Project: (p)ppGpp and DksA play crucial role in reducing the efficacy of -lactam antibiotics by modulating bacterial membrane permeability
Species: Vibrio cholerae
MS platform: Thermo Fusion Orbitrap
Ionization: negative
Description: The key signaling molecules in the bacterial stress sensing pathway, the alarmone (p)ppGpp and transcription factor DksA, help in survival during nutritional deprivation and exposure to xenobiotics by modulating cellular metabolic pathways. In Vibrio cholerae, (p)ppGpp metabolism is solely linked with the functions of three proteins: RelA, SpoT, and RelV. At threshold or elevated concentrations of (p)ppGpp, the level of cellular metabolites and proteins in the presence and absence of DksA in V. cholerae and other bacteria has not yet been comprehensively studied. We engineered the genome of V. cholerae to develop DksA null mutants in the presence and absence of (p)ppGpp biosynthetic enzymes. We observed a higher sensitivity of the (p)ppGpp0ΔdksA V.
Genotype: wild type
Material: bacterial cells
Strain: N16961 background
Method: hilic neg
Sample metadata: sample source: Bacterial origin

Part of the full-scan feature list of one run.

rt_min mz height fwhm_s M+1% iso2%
18.63 98.9667 4.2e4 16 - -
18.63 179.0380 2.6e4 53 - -
18.63 458.7998 8.6e3 199 - -
18.63 324.9821 4.7e3 60 - -
18.66 187.0975 7.1e3 237 - -
18.69 566.7696 5.1e3 48 - -
18.72 134.0470 4.2e4 11 - -
18.72 185.0819 8.1e3 75 - -
18.72 211.1340 5.6e3 94 - -
18.75 105.0192 3.0e4 82 - -
18.81 143.0712 4.6e4 11 - -
18.81 171.1026 4.2e4 112 - -
18.81 117.0556 1.3e4 477 - -
18.84 130.0508 6.5e3 229 - -
18.84 312.8488 5.5e3 66 - -
18.84 312.9269 5.3e3 145 - -
18.90 167.9832 1.5e4 458 - -
18.90 352.9971 5.1e3 43 - -
18.93 157.0869 4.5e4 663 13 -
18.93 87.0086 2.2e4 456 - -
18.93 181.0717 6.0e3 66 - -
18.96 98.0246 4.3e4 14 - -
18.96 91.0035 1.4e4 718 - -
18.96 142.0508 8.8e3 112 - -
18.99 141.0555 8.0e3 177 - -
18.99 184.9943 5.7e3 115 - -
18.99 140.0352 5.7e3 168 - -
18.99 492.8555 5.0e3 37 - -
18.99 231.0063 4.7e3 165 - -
18.99 296.9189 4.6e3 50 - -
19.02 134.8945 4.5e4 29 - -
19.08 148.0614 7.3e3 248 - -
19.08 129.0192 5.8e3 131 - -
19.08 144.0746 5.0e3 76 - -
19.11 506.8055 4.8e3 41 - -
19.14 113.0242 1.1e4 624 - -
19.17 185.1183 1.6e4 656 - -
19.17 159.9922 4.6e3 27 - -
19.20 124.0402 1.4e4 172 - -
19.20 151.0610 7.3e3 353 - -
19.23 157.0518 4.6e3 32 - -
19.26 98.0246 4.2e4 18 - -
19.26 167.8775 2.3e4 119 - -
19.26 111.0086 5.3e3 64 - -
19.26 114.0559 5.1e3 48 - -
19.26 143.9784 5.0e3 115 - -
19.26 336.9712 4.8e3 44 - -
19.26 215.0328 4.6e3 75 - -
19.29 113.0355 1.6e4 50 - -
19.29 131.0712 1.4e4 442 - -
19.29 136.9910 7.5e3 96 - -
19.29 242.9135 4.9e3 105 - -
19.29 270.2077 4.6e3 11 - -
19.32 228.0082 7.1e3 69 - -
19.32 145.0504 5.8e3 66 - -
19.32 139.0148 5.0e3 71 - -
19.32 199.0976 5.0e3 39 - -
19.34 232.9792 8.1e3 83 - -
19.34 129.0304 7.0e3 43 - -
19.34 662.7672 5.2e3 62 - -
19.37 169.8771 1.9e4 108 - -
19.37 309.1746 1.6e4 7 - -
19.37 95.0249 1.5e4 175 - -
19.37 86.0246 1.4e4 37 - -
19.37 362.9381 8.0e3 64 - -
19.37 395.1303 7.3e3 7 - -
19.37 208.9943 4.6e3 94 - -
19.40 160.9113 3.1e4 57 - -
19.40 84.0089 2.3e4 419 - -
19.40 297.2437 1.9e4 18 18 -
19.40 409.1459 1.7e4 9 - -
19.40 100.0038 1.4e4 392 - -
19.40 99.0198 7.6e3 69 - -
19.40 169.0618 5.8e3 48 - -
19.40 295.2280 4.9e3 16 - -
19.43 293.1797 2.3e4 9 - -
19.43 337.2058 8.4e3 7 - -
19.43 323.1689 7.8e3 9 - -
19.43 94.0296 5.8e3 313 - -
19.43 438.8680 5.2e3 44 - -
19.43 99.0450 4.9e3 50 - -
19.43 600.7019 4.7e3 37 - -
19.46 241.2174 3.3e4 11 - -
19.46 267.2331 1.4e4 9 - -
19.46 423.1616 1.4e4 7 - -
19.46 271.2281 1.1e4 14 - -
19.46 123.0562 8.7e3 48 - -
19.46 202.9604 7.8e3 82 - -
19.46 164.0464 6.7e3 43 - -
19.46 150.0308 5.2e3 28 - -
19.46 522.7793 4.8e3 64 - -
19.49 269.2124 2.2e4 743 26 -
19.49 92.0252 1.3e4 48 - -
19.49 107.0249 1.1e4 39 - -
19.49 299.2594 9.4e3 14 - -
19.49 157.0518 9.2e3 12 - -
19.49 121.0406 8.2e3 35 - -
19.49 123.0198 8.0e3 46 - -
19.49 152.0464 7.3e3 48 - -
19.49 138.0307 7.1e3 46 - -
